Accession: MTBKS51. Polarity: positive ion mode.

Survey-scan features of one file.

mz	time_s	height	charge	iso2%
748.563	1012	4.6e1	-	-
630.461	1012	4.4e1	-	-
557.087	1012	3.6e1	-	-
609.590	1012	1.3e2	-	-
647.605	1012	9.6e1	-	-
550.174	1012	6.6e1	-	-
403.302	1012	6.0e1	-	-
420.343	1012	5.6e1	-	-
434.360	1012	4.8e1	-	-
442.424	1012	4.7e1	-	-
416.303	1012	4.4e1	-	-
664.460	1012	4.3e1	-	-
642.568	1013	1.4e2	-	-
521.465	1013	1.3e2	-	-
613.509	1013	1.3e2	-	-
640.550	1013	1.3e2	-	-
631.565	1013	1.3e2	-	-
478.426	1013	1.2e2	-	-
530.443	1013	1.2e2	-	-
598.512	1013	1.2e2	-	-
568.459	1013	1.1e2	-	-
635.609	1013	1.1e2	-	-
599.501	1013	1.0e2	-	-
555.435	1013	8.5e1	-	-
610.503	1013	7.6e1	-	-
435.362	1013	6.8e1	-	-
611.621	1013	4.6e1	-	-
352.299	1013	4.5e1	-	-
691.672	1013	4.5e1	-	-
637.625	1013	9.2e1	-	-
696.602	1013	7.9e1	-	-
470.452	1013	7.7e1	-	-
395.333	1013	7.0e1	-	-
569.575	1013	6.9e1	-	-
644.476	1013	5.7e1	-	-
782.665	1013	4.1e1	-	-
676.649	1014	1.4e2	-	-
498.388	1014	1.3e2	-	-
491.419	1014	1.1e2	-	-
465.403	1014	1.1e2	-	-
436.374	1014	9.3e1	-	-
701.556	1014	8.7e1	-	-
448.368	1014	7.3e1	-	-
672.522	1014	6.5e1	-	-
483.459	1014	5.3e1	-	-
667.653	1014	5.2e1	-	-
644.588	1014	1.4e2	-	-
643.543	1014	1.0e2	-	-
615.511	1015	1.4e2	-	-
567.542	1015	1.4e2	-	-
601.492	1015	1.3e2	-	-
621.590	1015	1.3e2	-	-
527.413	1015	8.9e1	-	-
412.376	1015	6.1e1	-	-
652.547	1015	5.8e1	-	-
322.288	1015	4.3e1	-	-
676.635	1015	1.3e2	-	-
589.527	1015	1.1e2	-	-
638.631	1015	1.0e2	-	-
658.618	1015	9.5e1	-	-
690.669	1015	7.8e1	-	-
553.438	1015	7.6e1	-	-
217.104	1015	6.8e1	-	-
368.312	1015	4.6e1	-	-
612.633	1015	4.3e1	-	-
625.629	1016	7.0e1	-	-
732.707	1016	3.9e1	-	-
503.414	1016	1.1e2	-	-
627.529	1016	9.9e1	-	-
718.693	1016	6.6e1	-	-
790.566	1016	5.8e1	-	-
653.662	1016	5.7e1	-	-
725.597	1016	5.6e1	-	-
434.368	1016	5.0e1	-	-
707.470	1016	4.9e1	-	-
452.401	1017	1.4e2	-	-
467.416	1017	1.1e2	-	-
487.373	1017	1.1e2	-	-
759.195	1017	1.0e2	-	-
722.644	1017	9.4e1	-	-
371.277	1017	6.6e1	-	-
422.356	1017	6.4e1	-	-
665.656	1017	6.1e1	-	-
500.398	1017	5.8e1	-	-
769.471	1017	1.3e2	-	-
504.434	1017	1.2e2	-	-
530.455	1017	1.1e2	-	-
499.389	1017	9.5e1	-	-
515.417	1017	8.2e1	-	-
708.677	1017	6.6e1	-	-
747.542	1017	6.4e1	-	-
354.287	1017	5.7e1	-	-
427.383	1017	4.7e1	-	-
772.215	1017	4.5e1	-	-
561.491	1018	1.4e2	-	-
612.506	1018	1.3e2	-	-
507.458	1018	1.3e2	-	-
491.414	1018	1.3e2	-	-
478.421	1018	1.1e2	-	-
617.570	1018	1.0e2	-	-
453.399	1018	9.4e1	-	-
517.436	1018	9.1e1	-	-
726.620	1018	8.6e1	-	-
746.550	1018	8.5e1	-	-
474.384	1018	7.4e1	-	-
710.628	1018	7.0e1	-	-
419.324	1018	6.5e1	-	-
802.603	1018	4.0e1	-	-
507.450	1018	1.3e2	-	-
541.433	1018	9.8e1	-	-
501.394	1018	9.6e1	-	-
497.469	1018	8.2e1	-	-
469.428	1018	7.4e1	-	-
403.295	1018	5.7e1	-	-
603.532	1019	1.4e2	-	-
672.622	1019	1.0e2	-	-
475.383	1019	9.2e1	-	-
489.409	1019	8.3e1	-	-
665.535	1019	6.5e1	-	-
788.579	1019	5.4e1	-	-
512.397	1019	1.1e2	-	-
352.307	1019	6.3e1	-	-
525.399	1019	5.9e1	-	-
417.301	1019	5.5e1	-	-
528.539	1019	4.0e1	-	-
533.468	1020	1.2e2	-	-
478.428	1020	1.2e2	-	-
702.668	1020	8.0e1	-	-
425.373	1020	8.0e1	-	-
744.551	1020	7.0e1	-	-
499.499	1020	4.1e1	-	-
663.621	1020	8.8e1	-	-
442.431	1020	5.0e1	-	-
758.585	1020	4.4e1	-	-
856.684	1020	4.2e1	-	-
833.628	1020	3.9e1	-	-
503.406	1021	1.3e2	-	-
447.352	1021	9.9e1	-	-
226.180	1021	9.8e1	-	-
486.390	1021	8.3e1	-	-
338.621	1021	7.9e1	-	-
250.178	1021	6.7e1	-	-
229.201	1021	6.6e1	-	-
211.169	1021	5.8e1	-	-
266.168	1021	5.2e1	-	-
385.324	1021	5.1e1	-	-
674.620	1021	1.4e2	-	-
649.625	1021	1.2e2	-	-
517.430	1021	1.2e2	-	-
683.559	1021	9.9e1	-	-
366.314	1021	9.8e1	-	-
193.157	1021	6.0e1	-	-
384.339	1021	5.8e1	-	-
786.610	1021	5.0e1	-	-
584.492	1022	1.4e2	-	-
670.575	1022	1.4e2	-	-
700.546	1022	1.1e2	-	-
437.372	1022	1.0e2	-	-
406.325	1022	8.9e1	-	-
625.506	1022	8.3e1	-	-
457.342	1022	6.7e1	-	-
689.663	1022	6.0e1	-	-
472.369	1022	6.0e1	-	-
527.523	1022	5.5e1	-	-
784.628	1022	5.0e1	-	-
507.447	1022	1.4e2	-	-
466.421	1022	1.3e2	-	-
613.509	1022	1.2e2	-	-
312.323	1022	1.2e2	-	-
477.398	1022	1.2e2	-	-
655.548	1022	1.0e2	-	-
659.505	1022	9.8e1	-	-
488.402	1022	9.7e1	-	-
569.570	1022	9.2e1	-	-
392.297	1022	8.2e1	-	-
514.422	1022	7.7e1	-	-
691.662	1022	5.4e1	-	-
832.631	1022	5.2e1	-	-
739.625	1022	5.1e1	-	-
514.524	1022	4.4e1	-	-
478.422	1023	1.4e2	-	-
595.580	1023	1.2e2	-	-
513.407	1023	1.2e2	-	-
545.458	1023	1.2e2	-	-
475.388	1023	1.1e2	-	-
527.423	1023	1.3e2	-	-
490.418	1023	1.3e2	-	-
587.497	1023	1.2e2	-	-
688.651	1023	1.1e2	-	-
443.328	1023	9.4e1	-	-
501.404	1023	9.3e1	-	-
448.375	1023	8.6e1	-	-
422.364	1023	7.8e1	-	-
554.443	1023	6.7e1	-	-
509.357	1023	6.1e1	-	-
834.637	1023	5.5e1	-	-
377.302	1023	5.1e1	-	-
349.290	1023	5.0e1	-	-
557.447	1024	1.4e2	-	-
567.544	1024	1.4e2	-	-
